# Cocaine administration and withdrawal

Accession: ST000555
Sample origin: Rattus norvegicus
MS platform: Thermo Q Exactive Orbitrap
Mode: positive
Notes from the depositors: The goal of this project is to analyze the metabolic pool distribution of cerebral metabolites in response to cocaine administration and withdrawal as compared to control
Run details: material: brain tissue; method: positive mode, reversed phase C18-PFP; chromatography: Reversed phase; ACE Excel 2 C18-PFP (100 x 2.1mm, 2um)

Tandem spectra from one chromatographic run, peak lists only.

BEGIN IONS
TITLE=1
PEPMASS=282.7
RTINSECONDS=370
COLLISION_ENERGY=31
153.1 372
177.1 92
199.1 64
207.1 75
219.2 66
223.1 93
226.6 62
233.2 75
236.2 79
237.1 196
237.9 59
239.0 148
247.2 162
249.9 259
251.1 432
253.0 58
255.0 89
264.2 276
265.1 999
266.1 121
267.2 95
268.2 85
END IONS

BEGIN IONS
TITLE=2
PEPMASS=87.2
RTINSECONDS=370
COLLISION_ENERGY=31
55.1 999
57.2 91
59.0 18
69.1 726
87.1 11
END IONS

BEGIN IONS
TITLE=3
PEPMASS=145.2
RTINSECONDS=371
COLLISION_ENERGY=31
85.1 999
86.1 57
99.1 22
101.1 27
103.2 44
127.1 424
END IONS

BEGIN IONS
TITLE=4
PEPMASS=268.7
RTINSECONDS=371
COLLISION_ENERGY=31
136.1 106
149.2 110
182.1 144
209.3 159
211.1 138
219.1 162
222.0 169
223.1 626
224.1 217
225.0 534
225.9 154
227.1 166
235.9 543
237.1 999
239.1 160
240.1 119
241.0 188
250.1 873
251.1 982
252.1 193
253.2 247
254.0 144
END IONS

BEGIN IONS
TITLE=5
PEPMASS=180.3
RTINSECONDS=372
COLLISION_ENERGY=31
109.2 17
116.1 200
121.2 23
123.1 18
132.1 49
133.1 620
134.1 999
135.1 205
137.1 18
138.1 192
139.2 24
144.9 49
148.0 39
149.1 70
151.1 103
152.1 36
153.1 31
161.1 51
162.2 193
163.1 624
164.2 39
167.0 16
END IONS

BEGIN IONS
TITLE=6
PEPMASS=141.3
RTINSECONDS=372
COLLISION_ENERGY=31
58.2 31
84.1 492
85.1 175
95.1 19
97.0 117
109.0 999
110.2 11
123.1 38
124.2 15
127.0 250
141.1 54
END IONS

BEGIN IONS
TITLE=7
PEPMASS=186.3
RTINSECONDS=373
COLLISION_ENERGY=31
110.0 999
111.1 184
123.1 67
125.1 89
126.1 137
127.1 81
129.1 189
139.2 73
140.3 115
141.1 133
142.1 81
143.1 163
149.3 67
153.0 209
154.1 143
155.0 262
157.1 113
158.0 77
159.1 92
167.1 770
168.1 407
169.1 663
END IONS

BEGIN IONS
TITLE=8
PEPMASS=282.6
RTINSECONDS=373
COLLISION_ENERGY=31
153.1 999
181.1 111
207.2 83
211.0 93
219.1 103
221.0 84
222.1 78
223.0 196
224.9 121
236.9 182
239.0 116
241.1 81
247.1 150
250.0 381
251.0 567
253.0 114
254.0 99
255.0 119
264.1 287
265.1 979
266.2 141
267.4 79
END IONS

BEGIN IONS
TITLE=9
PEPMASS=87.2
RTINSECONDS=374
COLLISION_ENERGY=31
55.1 999
57.2 91
59.1 11
69.1 766
87.2 14
END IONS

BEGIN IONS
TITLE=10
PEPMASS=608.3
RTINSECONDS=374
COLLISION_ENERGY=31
337.2 14
557.3 19
558.5 22
559.5 117
573.5 58
575.4 15
576.3 12
589.2 131
590.3 211
591.2 999
592.0 12
END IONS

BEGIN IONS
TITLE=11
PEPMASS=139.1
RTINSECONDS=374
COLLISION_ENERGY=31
107.1 632
121.1 999
125.1 110
139.1 120
END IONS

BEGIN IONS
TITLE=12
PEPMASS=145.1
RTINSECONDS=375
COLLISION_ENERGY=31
85.1 999
86.2 61
99.1 22
101.0 21
103.1 53
127.0 451
END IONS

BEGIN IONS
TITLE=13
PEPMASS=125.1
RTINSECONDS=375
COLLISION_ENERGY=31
93.1 65
107.1 999
125.0 57
END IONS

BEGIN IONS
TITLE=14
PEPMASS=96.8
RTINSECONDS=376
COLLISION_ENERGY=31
55.0 376
58.1 49
67.9 249
69.1 999
72.0 96
79.1 351
97.2 90
END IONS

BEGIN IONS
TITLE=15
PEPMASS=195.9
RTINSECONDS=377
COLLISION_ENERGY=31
137.2 18
151.1 14
154.2 41
163.9 999
177.1 15
178.1 30
179.0 10
181.7 15
END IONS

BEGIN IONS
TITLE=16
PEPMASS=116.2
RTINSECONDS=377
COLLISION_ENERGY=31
56.2 14
70.1 757
84.1 999
85.1 13
87.0 17
88.1 21
97.2 10
98.2 20
116.1 17
END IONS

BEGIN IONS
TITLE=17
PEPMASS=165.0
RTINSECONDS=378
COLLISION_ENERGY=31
105.2 15
118.0 234
119.1 23
123.2 23
132.0 999
133.0 867
134.0 579
135.0 33
146.1 17
147.0 17
149.9 57
151.0 19
END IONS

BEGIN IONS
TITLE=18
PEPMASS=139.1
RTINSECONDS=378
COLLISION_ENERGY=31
83.0 11
93.1 11
95.2 14
107.0 627
121.0 999
125.0 117
139.1 116
END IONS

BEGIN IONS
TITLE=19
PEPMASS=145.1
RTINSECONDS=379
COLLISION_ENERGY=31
85.1 448
86.1 27
98.3 11
99.1 205
103.2 23
127.0 999
END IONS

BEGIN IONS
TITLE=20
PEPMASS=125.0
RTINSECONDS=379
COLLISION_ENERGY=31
93.1 68
107.1 999
125.1 61
END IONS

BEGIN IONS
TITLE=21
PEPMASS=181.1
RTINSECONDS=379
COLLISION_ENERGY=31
105.1 16
116.1 11
132.3 40
133.2 443
134.1 750
135.1 166
138.1 14
149.0 999
151.0 15
152.1 38
153.1 13
161.0 23
162.1 82
163.1 104
164.1 20
END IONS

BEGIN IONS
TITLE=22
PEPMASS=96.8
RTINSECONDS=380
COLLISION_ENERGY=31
55.3 26
68.1 54
69.1 999
79.1 203
97.1 86
END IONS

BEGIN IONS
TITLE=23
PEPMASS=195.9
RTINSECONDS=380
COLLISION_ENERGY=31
164.1 999
181.7 11
END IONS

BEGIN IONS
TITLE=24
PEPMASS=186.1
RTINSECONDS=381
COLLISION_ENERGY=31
110.1 184
111.1 22
123.2 15
126.1 31
139.1 26
140.2 27
143.1 17
149.2 12
151.2 16
153.9 999
157.1 30
158.1 18
167.1 149
168.1 82
169.0 83
170.1 34
171.9 59
END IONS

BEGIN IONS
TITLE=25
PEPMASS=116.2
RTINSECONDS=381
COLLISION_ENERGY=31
56.1 15
70.1 775
71.2 11
74.2 17
84.1 999
85.1 21
87.1 26
88.1 59
97.1 26
98.0 42
116.1 18
END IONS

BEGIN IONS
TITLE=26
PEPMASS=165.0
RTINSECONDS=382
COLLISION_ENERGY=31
105.0 13
118.0 234
119.0 25
123.2 21
132.0 999
133.0 939
134.0 571
135.0 32
136.0 11
146.1 12
147.0 17
149.9 50
150.9 17
END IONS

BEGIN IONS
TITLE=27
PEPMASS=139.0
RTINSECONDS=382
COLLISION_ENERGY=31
81.2 14
83.2 25
93.1 15
95.1 32
101.0 12
107.0 489
110.1 16
111.1 16
121.1 999
125.1 87
139.1 86
END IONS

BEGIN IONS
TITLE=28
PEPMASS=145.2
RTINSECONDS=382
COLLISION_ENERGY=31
85.1 492
86.1 40
99.1 218
103.2 25
127.0 999
128.0 12
END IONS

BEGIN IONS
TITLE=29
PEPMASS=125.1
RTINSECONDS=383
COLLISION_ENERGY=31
93.0 94
107.1 999
125.0 90
END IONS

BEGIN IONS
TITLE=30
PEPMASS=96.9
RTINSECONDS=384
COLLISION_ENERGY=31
55.3 444
67.1 67
68.0 48
69.0 876
79.1 999
END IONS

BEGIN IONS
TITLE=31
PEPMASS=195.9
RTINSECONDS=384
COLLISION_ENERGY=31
164.0 999
END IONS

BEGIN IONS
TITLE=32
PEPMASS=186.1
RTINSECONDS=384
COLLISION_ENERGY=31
110.1 999
111.1 102
123.1 117
126.1 147
138.1 57
139.1 119
140.1 181
141.1 65
143.1 100
149.2 60
151.1 81
153.1 90
153.9 288
155.1 71
156.6 53
157.2 211
158.2 74
159.1 82
167.1 841
168.2 460
169.1 613
170.0 355
END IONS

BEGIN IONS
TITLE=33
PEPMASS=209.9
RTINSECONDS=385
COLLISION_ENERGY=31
124.0 11
139.2 86
153.0 20
163.1 81
164.0 67
166.1 23
167.1 111
168.1 10
177.9 999
179.2 22
180.0 44
181.1 27
182.0 39
191.1 49
192.1 67
193.0 25
195.1 14
195.9 18
END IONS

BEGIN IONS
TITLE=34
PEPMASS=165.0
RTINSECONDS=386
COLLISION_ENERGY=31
105.1 18
118.0 215
119.0 27
123.2 27
132.0 999
133.0 814
134.0 550
135.0 35
136.0 11
146.1 13
147.1 22
149.9 49
151.0 22
END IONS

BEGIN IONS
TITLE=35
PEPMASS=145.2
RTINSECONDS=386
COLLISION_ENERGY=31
85.1 404
86.2 26
98.2 13
99.1 221
103.1 20
127.1 999
128.0 13
END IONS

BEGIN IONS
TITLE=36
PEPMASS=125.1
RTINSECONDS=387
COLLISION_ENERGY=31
93.1 108
107.1 999
111.1 10
125.0 97
END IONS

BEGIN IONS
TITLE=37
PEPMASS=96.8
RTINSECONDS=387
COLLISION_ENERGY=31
55.1 359
69.2 775
79.1 999
80.2 43
81.3 97
97.0 263
END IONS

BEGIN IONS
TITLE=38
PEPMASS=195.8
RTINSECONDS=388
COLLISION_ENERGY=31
164.0 999
181.8 11
END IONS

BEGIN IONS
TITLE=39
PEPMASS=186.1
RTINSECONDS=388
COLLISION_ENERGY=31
95.1 84
104.2 82
110.1 999
111.2 116
120.0 79
123.1 122
126.1 133
139.2 168
140.1 153
141.0 70
143.0 133
149.2 74
151.2 77
153.2 114
154.0 297
155.0 64
157.1 243
158.1 93
167.1 883
168.1 492
169.0 720
170.1 598
END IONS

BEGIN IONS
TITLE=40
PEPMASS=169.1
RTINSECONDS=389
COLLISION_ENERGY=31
98.2 15
107.2 82
109.2 61
110.3 14
111.2 14
122.1 32
123.1 179
124.0 43
125.2 43
126.1 34
127.1 36
136.1 29
137.0 375
139.1 19
140.3 67
141.1 447
142.1 25
149.1 25
150.2 130
151.1 999
152.1 98
155.0 13
END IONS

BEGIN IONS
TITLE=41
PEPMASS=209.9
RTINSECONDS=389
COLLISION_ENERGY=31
124.1 10
139.0 74
163.0 100
164.0 73
166.1 14
167.1 62
177.9 999
179.1 13
179.9 27
181.1 18
182.1 40
191.1 41
192.0 53
195.1 12
195.9 11
END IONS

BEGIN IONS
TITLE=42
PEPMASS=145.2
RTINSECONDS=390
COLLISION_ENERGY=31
84.2 11
85.1 374
86.2 28
98.4 26
99.1 236
101.0 11
103.1 22
127.0 999
END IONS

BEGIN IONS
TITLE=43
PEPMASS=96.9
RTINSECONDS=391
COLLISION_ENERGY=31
55.2 102
56.2 12
68.3 41
69.2 290
70.2 16
79.1 999
97.2 37
END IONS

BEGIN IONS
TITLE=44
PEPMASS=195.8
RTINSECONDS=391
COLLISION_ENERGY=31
164.0 999
181.7 11
END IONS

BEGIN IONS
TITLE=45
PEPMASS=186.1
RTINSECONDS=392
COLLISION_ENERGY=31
104.2 77
110.1 880
111.2 88
120.1 88
123.2 108
126.2 93
138.2 85
139.1 164
140.2 117
141.1 85
143.1 134
149.2 72
151.2 102
153.1 123
154.0 196
155.0 56
157.2 253
158.1 92
167.1 999
168.2 566
169.1 763
170.1 688
END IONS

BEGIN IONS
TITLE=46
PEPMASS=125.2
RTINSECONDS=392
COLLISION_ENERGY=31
93.1 114
97.1 14
107.0 999
108.1 14
111.0 10
125.1 105
END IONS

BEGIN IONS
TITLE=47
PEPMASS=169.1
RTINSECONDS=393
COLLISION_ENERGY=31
95.2 12
107.1 70
109.1 53
110.1 17
111.1 16
113.2 12
122.1 19
123.1 183
124.2 20
125.1 25
126.1 35
127.2 20
133.2 20
136.9 306
139.0 16
140.2 70
141.1 505
149.0 36
150.3 175
151.1 999
152.1 78
154.9 13
END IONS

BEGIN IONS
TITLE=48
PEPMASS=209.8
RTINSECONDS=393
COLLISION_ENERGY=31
139.1 60
153.1 14
163.1 152
164.0 64
166.2 12
167.1 66
177.9 999
179.1 13
179.9 22
181.1 20
182.1 43
191.0 44
192.1 44
193.0 11
195.1 10
195.8 14
END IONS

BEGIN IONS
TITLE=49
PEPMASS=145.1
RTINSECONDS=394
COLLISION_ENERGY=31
84.2 11
85.1 360
86.1 26
98.2 15
99.1 236
103.2 20
127.0 999
END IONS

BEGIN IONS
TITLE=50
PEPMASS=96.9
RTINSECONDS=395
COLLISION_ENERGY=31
55.3 95
69.2 319
79.1 999
97.1 36
END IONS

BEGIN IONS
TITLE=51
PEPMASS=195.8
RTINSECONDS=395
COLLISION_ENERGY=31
164.1 999
181.7 11
END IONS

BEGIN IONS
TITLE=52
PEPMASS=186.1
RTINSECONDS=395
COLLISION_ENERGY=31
77.0 60
95.0 90
104.1 81
110.1 963
111.2 144
120.1 91
123.2 141
126.1 124
138.2 79
139.1 173
140.1 145
141.0 106
143.0 187
151.2 107
153.3 99
154.0 229
157.0 265
158.2 115
167.1 999
168.1 560
169.0 875
170.1 717
END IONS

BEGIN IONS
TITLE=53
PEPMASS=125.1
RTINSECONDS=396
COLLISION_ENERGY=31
93.0 106
97.2 19
107.0 999
108.1 16
125.0 109
END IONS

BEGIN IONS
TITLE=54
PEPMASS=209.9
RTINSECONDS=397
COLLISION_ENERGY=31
139.1 71
149.1 11
163.0 154
164.1 68
166.3 13
167.2 69
173.3 11
177.9 999
179.9 27
181.1 16
182.1 33
191.1 48
192.1 51
193.0 11
195.2 11
195.8 24
END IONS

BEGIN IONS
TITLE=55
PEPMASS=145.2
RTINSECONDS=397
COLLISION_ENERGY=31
85.1 364
86.1 26
98.2 17
99.1 245
103.2 24
117.1 11
127.0 999
128.1 11
END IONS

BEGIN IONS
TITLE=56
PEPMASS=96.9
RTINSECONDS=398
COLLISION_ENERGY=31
55.1 30
66.1 11
68.0 21
69.2 140
79.1 999
END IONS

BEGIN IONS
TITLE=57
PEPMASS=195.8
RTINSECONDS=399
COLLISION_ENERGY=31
164.0 999
178.1 12
181.7 13
END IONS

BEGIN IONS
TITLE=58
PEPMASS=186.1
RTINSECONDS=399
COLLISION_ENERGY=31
77.2 84
95.1 82
104.1 114
110.1 713
111.2 92
120.1 126
123.2 206
126.2 83
139.1 164
140.2 129
141.1 75
142.9 219
149.2 53
150.4 56
151.2 95
154.0 170
157.1 237
158.1 93
167.1 831
168.2 545
169.1 798
170.0 999
END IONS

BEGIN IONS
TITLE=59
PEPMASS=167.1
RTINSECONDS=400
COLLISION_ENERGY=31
95.2 29
105.1 64
107.0 78
109.2 35
120.1 262
121.1 407
122.4 44
123.1 119
124.2 55
125.1 63
131.1 28
134.2 132
135.0 999
136.0 67
137.0 36
138.2 180
139.1 202
140.2 42
148.0 118
149.1 513
150.1 68
152.9 58
END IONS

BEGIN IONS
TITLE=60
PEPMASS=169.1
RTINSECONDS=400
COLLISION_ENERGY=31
95.2 15
107.1 84
109.1 58
110.1 13
111.1 11
122.1 25
123.2 155
124.1 13
125.1 20
126.1 33
127.2 14
133.1 17
136.2 19
137.1 130
140.2 81
141.1 393
142.1 13
149.1 20
150.4 169
151.1 999
152.1 69
END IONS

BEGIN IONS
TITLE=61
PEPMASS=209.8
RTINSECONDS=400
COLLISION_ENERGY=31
139.1 61
153.1 10
163.1 99
164.0 80
166.4 17
167.1 51
178.0 999
179.3 18
180.1 16
182.0 21
191.2 41
192.1 35
195.5 19
END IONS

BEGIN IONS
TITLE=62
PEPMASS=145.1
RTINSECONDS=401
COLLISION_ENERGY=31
85.1 457
86.1 32
98.3 25
99.1 225
102.0 11
103.2 24
127.1 999
END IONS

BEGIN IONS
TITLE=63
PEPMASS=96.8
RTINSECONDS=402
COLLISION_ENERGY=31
55.2 48
68.1 16
69.1 63
79.1 999
97.1 35
END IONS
